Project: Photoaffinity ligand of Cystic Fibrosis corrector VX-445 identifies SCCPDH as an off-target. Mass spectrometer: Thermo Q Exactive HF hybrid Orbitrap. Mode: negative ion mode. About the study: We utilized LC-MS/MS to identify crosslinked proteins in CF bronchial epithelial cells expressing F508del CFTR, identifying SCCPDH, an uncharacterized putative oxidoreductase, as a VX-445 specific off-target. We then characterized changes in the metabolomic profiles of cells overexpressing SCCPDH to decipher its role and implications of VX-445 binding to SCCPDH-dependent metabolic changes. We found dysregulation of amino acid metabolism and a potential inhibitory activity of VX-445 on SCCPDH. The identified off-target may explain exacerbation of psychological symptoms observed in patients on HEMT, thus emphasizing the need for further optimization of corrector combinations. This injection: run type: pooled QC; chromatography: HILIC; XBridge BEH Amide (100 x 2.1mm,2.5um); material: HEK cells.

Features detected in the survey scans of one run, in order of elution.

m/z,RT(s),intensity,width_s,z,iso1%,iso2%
401.042,160,2.0e4,25,-,-,-
436.987,160,1.8e4,7,-,-,-
545.006,160,1.8e4,5,-,-,-
240.978,160,1.8e4,6,-,-,-
457.031,160,1.7e4,9,-,-,-
473.025,160,1.7e4,30,-,-,-
341.004,160,6.7e4,76,-,-,-
356.999,160,5.7e4,74,-,-,-
323.007,160,4.0e4,14,-,-,-
487.021,160,3.7e4,12,-,-,-
419.033,160,3.0e4,12,-,-,-
495.009,160,2.6e4,20,-,-,-
354.984,160,2.5e4,8,-,-,-
346.989,160,2.4e4,3,-,-,-
394.996,160,2.3e4,22,-,-,-
350.990,160,2.3e4,33,-,-,-
399.027,160,2.2e4,15,-,-,-
401.024,160,2.2e4,17,-,-,-
535.022,160,2.0e4,10,-,-,-
483.028,160,1.7e4,33,-,-,-
458.991,160,1.7e4,3,-,-,-
443.034,160,1.7e4,9,-,-,-
343.981,160,1.6e4,23,-,-,-
87.009,161,7.9e4,14,-,-,-
355.020,161,6.4e4,33,-,-,-
395.015,161,3.3e4,8,-,-,-
529.032,161,3.2e4,11,-,-,-
223.008,161,2.8e4,8,-,-,-
327.004,161,2.7e4,6,-,-,-
386.990,161,2.6e4,35,-,-,-
501.037,161,2.6e4,29,-,-,-
269.005,161,2.6e4,8,-,-,-
427.021,161,2.4e4,23,-,-,-
190.949,161,2.3e4,7,-,-,-
493.012,161,2.2e4,22,-,-,-
322.011,161,2.2e4,10,-,-,-
150.055,161,2.2e4,7,-,-,-
186.050,161,2.0e4,2,-,-,-
185.012,161,1.9e4,14,-,-,-
531.028,161,1.9e4,9,-,-,-
465.037,161,1.8e4,10,-,-,-
106.041,161,9.0e4,1,-,-,-
88.817,161,7.1e4,3,-,-,-
437.023,161,5.8e4,35,-,-,-
469.030,161,4.0e4,23,-,-,-
303.008,161,3.3e4,39,-,-,-
186.998,161,3.0e4,37,-,-,-
375.008,161,3.0e4,13,-,-,-
345.000,161,2.8e4,6,-,-,-
499.003,161,2.8e4,15,-,-,-
551.034,161,2.7e4,10,-,-,-
265.011,161,2.6e4,5,-,-,-
489.000,161,2.3e4,17,-,-,-
352.987,161,2.2e4,17,-,-,-
517.012,161,1.9e4,9,-,-,-
480.994,161,1.7e4,8,-,-,-
475.041,161,1.7e4,9,-,-,-
232.975,161,1.6e5,32,-,-,-
415.021,161,3.5e4,45,-,-,-
461.025,161,2.6e4,17,-,-,-
497.006,161,2.6e4,11,-,-,-
118.992,161,2.3e4,19,-,-,-
459.009,161,2.3e4,21,-,-,-
435.025,161,2.3e4,24,-,-,-
533.006,161,2.3e4,18,-,-,-
471.027,161,1.9e4,23,-,-,-
417.037,161,1.8e4,8,-,-,-
505.031,161,1.8e4,15,-,-,-
523.042,161,1.7e4,5,-,-,-
148.991,161,1.6e4,12,-,-,-
231.967,162,7.9e4,25,-,-,-
188.949,162,6.7e4,22,-,-,-
405.000,162,2.5e4,26,-,-,-
545.025,162,2.1e4,10,-,-,-
525.019,162,2.1e4,23,-,-,-
468.994,162,2.0e4,9,-,-,-
196.984,162,1.8e4,7,-,-,-
461.043,162,1.7e4,8,-,-,-
861.552,162,4.4e4,8,1,71,-
217.012,162,3.8e4,9,-,-,-
447.028,162,3.7e4,16,-,-,-
385.011,162,3.2e4,37,-,-,-
369.036,162,2.9e4,20,-,-,-
519.009,162,1.8e4,5,-,-,-
456.994,162,1.7e4,6,-,-,-
293.005,162,1.7e4,6,-,-,-
89.232,162,6.2e4,5,-,-,-
208.983,162,3.2e4,64,-,-,-
367.020,162,2.5e4,25,-,-,-
220.984,162,2.3e4,33,-,-,-
569.025,162,2.3e4,11,-,-,-
316.987,162,2.3e4,31,-,-,-
491.016,162,2.2e4,22,-,-,-
234.999,162,1.8e4,5,-,-,-
617.027,162,1.8e4,2,-,-,-
168.066,163,7.0e4,10,-,-,-
88.967,163,4.7e4,8,-,-,-
236.971,163,3.9e4,18,-,-,-
298.996,163,3.3e4,19,-,-,-
268.986,163,3.3e4,29,-,-,-
271.001,163,3.1e4,19,-,-,-
187.049,163,2.8e4,3,-,-,-
543.029,163,2.2e4,7,-,-,-
174.012,163,1.8e4,3,-,-,-
441.037,163,1.6e4,18,-,-,-
129.019,163,7.8e4,4,-,-,-
537.019,163,2.9e4,9,-,-,-
111.008,163,2.5e4,6,-,-,-
228.990,163,2.5e4,21,-,-,-
833.521,163,2.2e4,7,-,-,-
135.006,163,2.0e4,12,-,-,-
601.032,163,2.0e4,6,-,-,-
459.028,163,2.0e4,18,-,-,-
511.022,163,2.0e4,24,-,-,-
509.044,163,1.8e4,3,-,-,-
454.997,163,1.7e4,21,-,-,-
571.023,163,1.6e4,2,-,-,-
234.976,163,7.8e4,31,-,-,-
307.003,163,4.5e4,70,-,-,-
449.024,163,3.4e4,44,-,-,-
355.002,163,3.3e4,19,-,-,-
481.013,163,2.7e4,39,-,-,-
485.025,163,2.7e4,19,-,-,-
447.009,163,2.7e4,32,-,-,-
214.993,163,2.5e4,23,-,-,-
369.018,163,1.9e4,16,-,-,-
99.926,163,6.7e4,30,-,-,-
85.029,163,2.8e4,5,-,-,-
395.034,163,1.8e4,3,-,-,-
84.009,163,1.7e4,6,-,-,-
555.009,163,1.7e4,16,-,-,-
222.765,163,9.3e4,4,-,-,-
320.998,163,4.3e4,50,-,-,-
353.005,163,3.7e4,41,-,-,-
322.995,163,3.0e4,20,-,-,-
103.003,163,2.7e4,8,-,-,-
452.999,163,2.5e4,28,-,-,-
433.049,163,2.1e4,11,-,-,-
231.810,163,2.1e4,3,-,-,-
541.032,163,1.8e4,7,-,-,-
533.044,163,1.7e4,3,-,-,-
483.046,163,1.7e4,1,-,-,-
236.979,163,1.6e4,35,-,-,-
206.789,164,1.1e5,6,-,-,-
208.786,164,5.8e4,6,-,-,-
339.008,164,5.8e4,73,-,-,-
220.767,164,4.0e4,5,-,-,-
244.968,164,3.6e4,14,-,-,-
408.993,164,3.2e4,8,-,-,-
443.015,164,2.7e4,12,-,-,-
431.033,164,2.4e4,16,-,-,-
477.019,164,2.4e4,19,-,-,-
485.006,164,2.3e4,24,-,-,-
425.025,164,2.2e4,10,-,-,-
409.031,164,2.0e4,10,-,-,-
372.993,164,2.0e4,17,-,-,-
531.009,164,2.0e4,2,-,-,-
290.989,164,1.9e4,13,-,-,-
360.993,164,1.7e4,5,-,-,-
80.917,164,9.7e4,5,-,-,-
106.040,164,6.7e4,2,-,-,-
250.739,164,3.6e4,3,-,-,-
490.997,164,2.2e4,10,-,-,-
197.003,164,2.1e4,13,-,-,-
376.986,164,2.1e4,19,-,-,-
255.006,164,2.0e4,3,-,-,-
507.009,164,1.9e4,11,-,-,-
318.983,164,1.9e4,52,-,-,-
104.995,164,1.7e4,13,-,-,-
161.045,165,9.3e4,6,-,-,-
78.919,165,7.6e4,5,-,-,-
334.997,165,3.7e4,37,-,-,-
240.991,165,2.9e4,29,-,-,-
233.808,165,2.8e4,4,-,-,-
252.737,165,2.5e4,4,-,-,-
465.000,165,2.4e4,25,-,-,-
501.019,165,2.2e4,26,-,-,-
183.007,165,2.0e4,2,-,-,-
204.791,165,7.7e4,6,-,-,-
180.812,165,7.5e4,7,-,-,-
224.763,165,6.8e4,6,-,-,-
272.998,165,2.6e4,5,-,-,-
190.993,165,2.6e4,40,-,-,-
178.815,165,1.5e5,7,-,-,-
260.998,165,2.0e4,18,-,-,-
176.817,165,8.8e4,8,-,-,-
238.995,165,3.1e4,40,-,-,-
338.989,165,2.6e4,38,-,-,-
277.984,165,2.0e4,21,-,-,-
158.987,165,1.9e4,15,-,-,-
411.028,165,1.9e4,9,-,-,-
400.988,165,1.8e4,8,-,-,-
182.987,166,2.9e4,23,-,-,-
396.993,166,2.2e4,26,-,-,-
252.991,166,2.1e4,5,-,-,-
835.537,166,4.7e4,9,-,-,-
277.010,166,1.9e4,7,-,-,-
587.016,166,1.7e4,3,-,-,-
226.995,166,5.2e4,128,-,-,-
319.002,166,5.1e4,78,-,-,-
